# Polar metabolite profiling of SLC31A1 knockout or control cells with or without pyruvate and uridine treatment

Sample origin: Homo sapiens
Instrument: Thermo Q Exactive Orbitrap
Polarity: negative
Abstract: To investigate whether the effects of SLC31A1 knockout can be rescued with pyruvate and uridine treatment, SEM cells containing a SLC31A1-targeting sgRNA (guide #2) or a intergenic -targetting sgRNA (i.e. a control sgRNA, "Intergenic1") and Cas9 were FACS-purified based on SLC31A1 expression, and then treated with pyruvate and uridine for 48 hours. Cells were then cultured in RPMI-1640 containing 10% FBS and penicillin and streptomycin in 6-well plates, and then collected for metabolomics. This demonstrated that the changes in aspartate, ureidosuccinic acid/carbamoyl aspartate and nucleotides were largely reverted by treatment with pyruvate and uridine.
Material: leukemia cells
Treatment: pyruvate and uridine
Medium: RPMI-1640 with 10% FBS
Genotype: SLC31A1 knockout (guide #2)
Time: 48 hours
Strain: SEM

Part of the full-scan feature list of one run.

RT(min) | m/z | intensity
1.53 | 297.154 | 6.5e5
1.53 | 748.534 | 3.8e5
1.53 | 312.291 | 2.6e5
1.53 | 861.557 | 2.3e5
1.53 | 108.003 | 1.1e5
1.53 | 94.114 | 1.1e5
1.53 | 463.264 | 9.7e4
1.53 | 858.530 | 8.5e4
1.55 | 766.546 | 9.0e5
1.55 | 135.030 | 7.3e5
1.55 | 260.993 | 6.1e5
1.55 | 764.530 | 5.1e5
1.55 | 750.551 | 4.9e5
1.55 | 722.517 | 4.6e5
1.55 | 284.260 | 3.8e5
1.55 | 485.992 | 3.6e5
1.55 | 305.019 | 3.3e5
1.55 | 422.768 | 1.8e5
1.55 | 316.011 | 1.3e5
1.55 | 341.061 | 1.3e5
1.55 | 182.028 | 1.2e5
1.55 | 154.985 | 1.1e5
1.55 | 303.233 | 1.1e5
1.55 | 225.010 | 1.1e5
1.55 | 289.980 | 9.9e4
1.55 | 536.504 | 9.6e4
1.55 | 815.033 | 9.2e4
1.55 | 328.287 | 8.0e4
1.55 | 416.948 | 7.6e4
1.57 | 347.035 | 1.3e6
1.57 | 454.969 | 1.3e6
1.57 | 265.029 | 1.0e6
1.57 | 276.988 | 7.3e5
1.57 | 275.979 | 6.6e5
1.57 | 281.249 | 5.3e5
1.57 | 420.034 | 4.5e5
1.57 | 426.990 | 3.0e5
1.57 | 290.991 | 1.9e5
1.57 | 337.013 | 1.5e5
1.57 | 363.978 | 1.5e5
